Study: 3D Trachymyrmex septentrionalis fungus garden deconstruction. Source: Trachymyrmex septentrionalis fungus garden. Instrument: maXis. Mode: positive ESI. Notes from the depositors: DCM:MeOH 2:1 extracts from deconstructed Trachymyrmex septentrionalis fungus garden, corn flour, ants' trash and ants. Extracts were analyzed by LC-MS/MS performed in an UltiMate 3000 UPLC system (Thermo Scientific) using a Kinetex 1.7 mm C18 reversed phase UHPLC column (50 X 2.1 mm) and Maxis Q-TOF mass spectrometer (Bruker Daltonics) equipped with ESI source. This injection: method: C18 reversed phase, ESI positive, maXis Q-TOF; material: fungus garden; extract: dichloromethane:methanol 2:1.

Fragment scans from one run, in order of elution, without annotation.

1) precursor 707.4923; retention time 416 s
peak_mz, I
201.1222, 11
208.0590, 11
263.1274, 10
290.0407, 10
323.1927, 11
337.1204, 11
339.2914, 11
359.9685, 11
365.2879, 10
377.2644, 15
525.2945, 10
630.8413, 12
705.4857, 15
707.4900, 1000

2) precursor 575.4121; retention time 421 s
peak_mz, I
101.0742, 16
115.0424, 20
128.0913, 15
184.1364, 14
202.1103, 18
298.3432, 29
305.0498, 16
307.1087, 37
341.3264, 19
364.3232, 44
519.1584, 15
519.2618, 203
520.2554, 25
575.4153, 1000

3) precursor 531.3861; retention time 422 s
peak_mz, I
137.0904, 22
138.1303, 16
167.0636, 17
191.0575, 15
251.0461, 99
259.1857, 15
283.0639, 18
298.3462, 15
307.1093, 168
308.1045, 17
363.1727, 286
419.2365, 77
447.2980, 22
531.3856, 1000

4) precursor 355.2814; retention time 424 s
peak_mz, I
102.0927, 25
121.1005, 17
123.1185, 55
150.1402, 14
256.1272, 14
258.1665, 139
282.3137, 24
296.3288, 284
297.3326, 126
311.2922, 125
336.3625, 15
338.3778, 563
339.3809, 108
355.2819, 1000

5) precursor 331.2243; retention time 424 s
peak_mz, I
108.0674, 44
134.0573, 43
137.1376, 52
140.1468, 55
156.0958, 55
168.0251, 68
185.9603, 48
203.1479, 44
228.1252, 49
235.2027, 43
247.0807, 52
286.1959, 51
311.2938, 64
331.2224, 1000

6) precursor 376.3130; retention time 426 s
peak_mz, I
102.0939, 532
123.1197, 365
124.1210, 100
128.1055, 71
140.1437, 60
202.1035, 122
251.1779, 60
302.1927, 328
303.1989, 108
311.2943, 901
312.2997, 166
368.3513, 1000
369.3535, 233
374.3053, 74

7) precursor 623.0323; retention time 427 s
peak_mz, I
331.9536, 126
351.9592, 96
393.9717, 217
413.9773, 135
415.9729, 125
455.9876, 169
457.9822, 66
475.9939, 208
477.9895, 383
478.9885, 56
540.0054, 1000
541.0098, 111
558.0160, 341
623.0311, 891

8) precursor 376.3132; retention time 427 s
peak_mz, I
95.0905, 41
102.0943, 796
123.1169, 433
124.1203, 72
128.1057, 121
162.0825, 43
202.1067, 99
302.1961, 624
311.2947, 892
312.2930, 155
368.3512, 1000
369.3545, 396
370.3598, 54
374.3036, 130

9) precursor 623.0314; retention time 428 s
peak_mz, I
289.9432, 75
331.9537, 117
351.9599, 71
393.9709, 233
413.9767, 138
415.9721, 148
455.9881, 198
475.9933, 218
477.9892, 388
478.9877, 60
540.0065, 1000
541.0081, 108
558.0153, 323
623.0325, 913

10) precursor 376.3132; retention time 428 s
peak_mz, I
102.0932, 599
103.0938, 49
123.1182, 320
159.1167, 76
202.1089, 168
211.1433, 125
252.1855, 51
285.1929, 53
302.1958, 472
311.2933, 639
312.2963, 176
368.3521, 1000
369.3509, 234
374.3073, 78

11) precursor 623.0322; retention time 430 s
peak_mz, I
289.9444, 78
331.9529, 120
351.9611, 90
393.9712, 219
413.9756, 157
415.9701, 133
455.9868, 239
457.9835, 64
475.9923, 238
477.9892, 391
540.0057, 1000
541.0083, 120
558.0172, 340
623.0318, 880

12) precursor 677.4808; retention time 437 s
peak_mz, I
109.1005, 41
157.0900, 32
184.0736, 27
190.0937, 34
205.1181, 27
215.1199, 25
221.0757, 29
229.0622, 27
355.2355, 54
481.3049, 40
482.2990, 28
576.5050, 43
603.3339, 31
677.4809, 1000

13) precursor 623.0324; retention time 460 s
peak_mz, I
289.9424, 74
317.2083, 72
331.9548, 129
351.9609, 127
393.9712, 243
413.9764, 134
415.9742, 141
455.9888, 225
475.9950, 253
477.9893, 398
540.0067, 1000
541.0074, 113
558.0171, 315
623.0329, 980

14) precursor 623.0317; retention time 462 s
peak_mz, I
331.9531, 107
351.9596, 63
393.9700, 183
413.9770, 119
415.9734, 142
455.9881, 171
457.9837, 62
475.9933, 193
477.9899, 326
478.9874, 51
540.0064, 939
541.0090, 118
558.0170, 288
623.0323, 1000

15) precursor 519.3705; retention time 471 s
peak_mz, I
183.1489, 28
184.0699, 28
219.2164, 27
239.2358, 28
250.0655, 117
306.1246, 374
307.1213, 33
362.1430, 45
362.1872, 1000
363.1909, 224
418.2471, 332
419.2569, 60
474.3096, 123
475.3210, 33

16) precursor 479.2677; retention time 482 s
peak_mz, I
123.1132, 37
140.0735, 36
149.1052, 32
168.1762, 32
189.1240, 34
228.2717, 49
285.0103, 32
303.2034, 38
328.3348, 78
377.1552, 35
391.8452, 37
437.4603, 35
442.3816, 38
479.2662, 1000

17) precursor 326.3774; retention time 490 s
peak_mz, I
97.1040, 54
128.1428, 36
137.0952, 49
181.1520, 48
189.1207, 47
194.1975, 46
201.0929, 39
210.1902, 41
235.1379, 37
278.2716, 38
309.2135, 39
324.3270, 107
324.3767, 45
326.3757, 1000

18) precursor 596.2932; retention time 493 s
peak_mz, I
138.0006, 8
309.1269, 6
345.2801, 8
441.2166, 14
497.2785, 80
498.2815, 19
592.6741, 39
593.6793, 157
594.6199, 10
594.6816, 39
596.2928, 1000

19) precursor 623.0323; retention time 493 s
peak_mz, I
289.9427, 71
331.9533, 111
351.9582, 70
393.9722, 180
413.9759, 132
415.9741, 114
455.9859, 172
457.9814, 60
475.9929, 214
477.9882, 354
540.0057, 948
541.0088, 110
558.0164, 335
623.0319, 1000

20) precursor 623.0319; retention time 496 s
peak_mz, I
331.9515, 113
351.9585, 86
353.9546, 63
393.9695, 217
395.9670, 66
413.9768, 110
415.9730, 157
455.9892, 149
475.9930, 179
477.9886, 362
540.0054, 900
541.0101, 132
558.0159, 299
623.0311, 1000

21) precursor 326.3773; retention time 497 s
peak_mz, I
112.0878, 36
131.0797, 47
138.1278, 39
153.1541, 36
175.1015, 31
220.1852, 31
241.0133, 36
243.1329, 36
284.3296, 272
285.3433, 41
286.3333, 63
306.3099, 83
324.3223, 425
326.3762, 1000

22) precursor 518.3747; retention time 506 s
peak_mz, I
249.0685, 61
305.1301, 288
306.1328, 43
361.1919, 1000
362.1951, 202
417.2546, 324
418.2587, 82
473.3164, 116
474.3206, 29

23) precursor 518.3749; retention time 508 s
peak_mz, I
249.0682, 51
270.3141, 30
305.1310, 314
306.1354, 50
361.1925, 1000
362.1979, 210
363.2024, 46
417.2559, 324
418.2542, 67
473.3170, 107
474.3205, 41

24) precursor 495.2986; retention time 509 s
peak_mz, I
109.0812, 61
158.1612, 80
161.0885, 56
242.1606, 62
243.2919, 46
245.1818, 46
268.2975, 47
284.3382, 46
296.3277, 63
341.3994, 56
363.8403, 51
430.3882, 55
492.5510, 50
495.2962, 1000

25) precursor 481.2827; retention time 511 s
peak_mz, I
109.1043, 7
228.2686, 22
229.1579, 12
255.2242, 8
256.3026, 33
284.3313, 16
328.3594, 39
329.3594, 16
349.1785, 8
356.3903, 10
392.4178, 10
466.5021, 13
479.5364, 8
481.2830, 1000

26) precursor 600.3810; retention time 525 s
peak_mz, I
99.0472, 41
142.0601, 40
142.0875, 1000
143.0889, 201
151.1108, 79
157.1243, 40
181.0832, 44
217.1681, 47
251.1401, 56
317.1960, 43
347.1778, 73
381.2855, 50
495.1989, 44
598.5063, 104

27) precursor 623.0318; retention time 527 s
peak_mz, I
331.9535, 95
351.9609, 73
393.9692, 204
413.9771, 134
415.9736, 117
455.9872, 194
457.9830, 72
475.9935, 216
477.9885, 376
540.0070, 1000
541.0114, 101
558.0164, 322
620.7057, 67
623.0327, 929

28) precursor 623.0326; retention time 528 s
peak_mz, I
289.9421, 60
331.9537, 95
351.9616, 80
393.9695, 209
413.9764, 155
415.9724, 126
455.9878, 167
475.9930, 190
477.9888, 318
540.0050, 863
541.0104, 108
558.0171, 297
620.7044, 75
623.0314, 1000

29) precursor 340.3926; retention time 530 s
peak_mz, I
100.0802, 7
121.1033, 6
135.1156, 6
338.3411, 111
340.3931, 1000

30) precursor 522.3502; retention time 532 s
peak_mz, I
231.2094, 349
239.2344, 399
252.0496, 500
253.0405, 539
254.0532, 352
270.3119, 769
282.3107, 468
308.1110, 352
309.1075, 824
348.1757, 374
364.1761, 651
365.1672, 716
366.1764, 719
520.5737, 1000

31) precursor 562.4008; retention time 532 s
peak_mz, I
251.0474, 132
307.1094, 399
308.1111, 60
309.1145, 21
363.1716, 1000
364.1751, 237
365.1759, 36
419.2339, 351
420.2370, 106
475.2953, 127
476.2981, 34

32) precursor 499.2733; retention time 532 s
peak_mz, I
147.1192, 67
171.0140, 66
175.1509, 88
187.1472, 60
210.1851, 57
284.3252, 84
356.3932, 57
389.1971, 54
408.4520, 68
455.3354, 80
496.5465, 107
497.4137, 57
497.5441, 133
499.2694, 1000

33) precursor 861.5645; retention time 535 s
peak_mz, I
283.0200, 317
493.2733, 430
494.2757, 218
511.2782, 242
549.3320, 1000
550.3398, 992
551.3499, 217
567.3464, 629
568.3497, 281
606.4095, 199
623.4076, 165
624.4123, 264
625.4130, 210
754.4991, 167

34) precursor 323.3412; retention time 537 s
peak_mz, I
112.1119, 33
140.1065, 35
165.0480, 38
184.8885, 36
205.1895, 31
215.8817, 31
227.1685, 31
241.2069, 42
276.0706, 31
279.0949, 56
321.3223, 239
323.3432, 1000

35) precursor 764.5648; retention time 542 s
peak_mz, I
96.0909, 6
184.0735, 27
185.0788, 9
377.3202, 15
395.3333, 5
496.3141, 12
575.4968, 16
576.5078, 8
577.5045, 7
585.4926, 5
761.4800, 7
764.5637, 1000

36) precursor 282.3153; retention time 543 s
peak_mz, I
98.1005, 51
100.0752, 51
109.1057, 46
111.0834, 57
125.1014, 55
173.1325, 43
183.1358, 70
195.1039, 46
199.1050, 46
200.0826, 60
240.2414, 43
266.1330, 45
282.3128, 1000

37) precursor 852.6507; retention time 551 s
peak_mz, I
163.1125, 765
213.0902, 333
219.1761, 598
371.2573, 304
383.2557, 710
384.2601, 342
477.2987, 228
489.2969, 880
545.3604, 1000
546.3624, 382
583.3443, 248
601.4256, 591
602.4247, 221
852.6499, 875

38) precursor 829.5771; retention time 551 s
peak_mz, I
108.0524, 76
124.0894, 69
329.3679, 78
384.2602, 82
466.2724, 74
545.3544, 97
546.3743, 152
603.4178, 99
653.4374, 74
706.6273, 84
764.5850, 94
827.5708, 106
827.6584, 78
829.5833, 1000

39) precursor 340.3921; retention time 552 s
peak_mz, I
149.1323, 18
320.3278, 30
338.2908, 23
338.3420, 915
340.3921, 1000

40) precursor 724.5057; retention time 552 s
peak_mz, I
206.1905, 531
439.2016, 339
495.2651, 277
511.2603, 672
549.3121, 602
551.3295, 324
567.3188, 1000
568.3304, 320
605.3761, 644
623.3870, 638
624.3845, 280
661.4376, 459
679.4481, 371
680.4531, 287

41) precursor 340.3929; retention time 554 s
peak_mz, I
96.0808, 17
97.0688, 15
101.0829, 18
126.1000, 19
128.1078, 30
134.0939, 16
261.1453, 15
284.2907, 15
296.1108, 15
296.3278, 18
338.3398, 724
340.3916, 1000

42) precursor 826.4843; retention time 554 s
peak_mz, I
163.1145, 41
191.1392, 82
206.1665, 52
218.1895, 84
354.4070, 51
430.2506, 45
545.3519, 41
618.4124, 218
619.4186, 45
674.4700, 94
747.4957, 57
823.5630, 57
824.5663, 52
826.4842, 1000

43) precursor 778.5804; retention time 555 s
peak_mz, I
184.0739, 52
496.3206, 8
778.5803, 1000

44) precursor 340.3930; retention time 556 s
peak_mz, I
95.0847, 14
107.0522, 21
109.1014, 35
113.0599, 19
135.1155, 18
163.0275, 16
171.1034, 19
213.0928, 16
259.2480, 14
320.3325, 18
321.3278, 17
322.3457, 32
338.3419, 488
340.3929, 1000

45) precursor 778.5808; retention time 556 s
peak_mz, I
184.0732, 42
219.1718, 10
496.3131, 8
778.5806, 1000

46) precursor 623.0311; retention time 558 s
peak_mz, I
331.9545, 74
351.9608, 72
393.9694, 197
413.9767, 109
415.9715, 124
455.9863, 172
457.9832, 61
475.9946, 196
477.9882, 308
540.0051, 797
541.0108, 100
558.0162, 275
620.7044, 90
623.0313, 1000

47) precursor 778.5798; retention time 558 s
peak_mz, I
126.0065, 20
168.0699, 18
175.0714, 22
184.0736, 334
208.0018, 18
219.1739, 35
220.1728, 20
294.2609, 19
348.2963, 28
496.3292, 23
708.6371, 26
775.5405, 18
775.5910, 20
778.5818, 1000

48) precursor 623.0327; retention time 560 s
peak_mz, I
331.9523, 115
351.9580, 82
393.9683, 266
413.9752, 138
415.9735, 165
455.9874, 251
457.9838, 86
475.9930, 219
477.9895, 424
540.0044, 1000
541.0063, 96
558.0163, 368
620.7026, 136
623.0322, 996

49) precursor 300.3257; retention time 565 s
peak_mz, I
100.1105, 36
114.1305, 60
142.1619, 43
170.1879, 51
198.2211, 36
212.2367, 42
240.2602, 27
241.1231, 28
254.1523, 30
254.2833, 1000
255.2865, 275
282.3149, 45
298.3447, 39
300.3225, 341

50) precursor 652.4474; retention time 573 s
peak_mz, I
383.1400, 94
439.2036, 269
440.2083, 80
495.2635, 1000
496.2693, 279
497.2730, 23
551.3283, 510
552.3303, 182
553.3333, 48
607.3921, 287
608.3942, 110
609.3947, 27
649.7382, 46
650.6846, 22

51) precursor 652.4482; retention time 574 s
peak_mz, I
383.1395, 93
439.2024, 399
440.2063, 104
495.2651, 1000
496.2690, 334
497.2746, 53
551.3276, 520
552.3319, 236
553.3337, 47
607.3909, 219
608.3961, 87
648.7368, 24
649.7361, 32

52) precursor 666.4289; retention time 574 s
peak_mz, I
300.3210, 125
383.1378, 117
439.2053, 461
440.2053, 107
495.2138, 124
495.2646, 1000
496.2661, 329
497.2722, 90
551.3276, 406
552.3292, 220
607.3860, 119
608.3854, 81
622.0257, 201
629.3679, 391

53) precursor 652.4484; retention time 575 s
peak_mz, I
127.1174, 76
383.1327, 198
384.1497, 80
439.1993, 497
440.2087, 203
495.2622, 1000
496.2698, 523
551.3282, 543
552.3289, 166
607.3842, 190
608.3860, 86
648.7370, 118
649.7352, 468
650.7524, 96

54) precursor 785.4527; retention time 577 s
peak_mz, I
111.0916, 15
123.1103, 13
184.0750, 301
184.1697, 14
185.0741, 16
208.0000, 22
340.3923, 17
393.2170, 14
491.3272, 17
703.4091, 13
782.5406, 16
782.7408, 14
783.1903, 37
785.4549, 1000

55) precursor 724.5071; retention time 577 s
peak_mz, I
399.1291, 67
455.1972, 194
456.2014, 73
511.2603, 848
512.2622, 184
567.3224, 1000
568.3271, 304
569.3276, 70
623.3885, 641
624.3864, 369
625.3849, 90
679.3760, 80
679.4499, 694
680.4474, 260

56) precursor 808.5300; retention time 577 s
peak_mz, I
219.1746, 428
305.1892, 261
511.3565, 507
512.3546, 233
553.4036, 232
554.4078, 213
568.4273, 473
569.4276, 245
675.3860, 223
731.4415, 279
772.5786, 1000
773.5800, 850
774.5897, 429
805.5864, 233

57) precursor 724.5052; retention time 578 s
peak_mz, I
419.2384, 87
455.1978, 199
511.2588, 885
512.2581, 220
567.3261, 1000
568.3359, 241
607.4108, 112
623.3843, 867
624.3824, 232
624.4297, 118
679.4485, 470
680.4551, 279
681.4464, 123
685.4416, 99

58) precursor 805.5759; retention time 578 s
peak_mz, I
216.1512, 223
219.1741, 340
305.1881, 352
511.3532, 538
527.3489, 291
553.3917, 265
568.4327, 406
569.4357, 328
731.5189, 207
732.5059, 227
772.5848, 1000
773.5828, 670
774.5859, 232
805.5743, 348

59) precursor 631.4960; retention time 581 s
peak_mz, I
362.1870, 48
418.2496, 236
419.2533, 55
474.3124, 1000
475.3153, 293
476.3185, 43
530.3751, 672
531.3784, 242
532.3802, 41
586.4375, 338
587.4409, 152
588.4451, 28

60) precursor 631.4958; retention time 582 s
peak_mz, I
324.2097, 22
362.1858, 47
418.2488, 263
419.2521, 46
474.3113, 1000
475.3150, 267
476.3179, 43
530.3747, 545
531.3782, 202
532.3835, 27
586.4374, 260
587.4401, 106
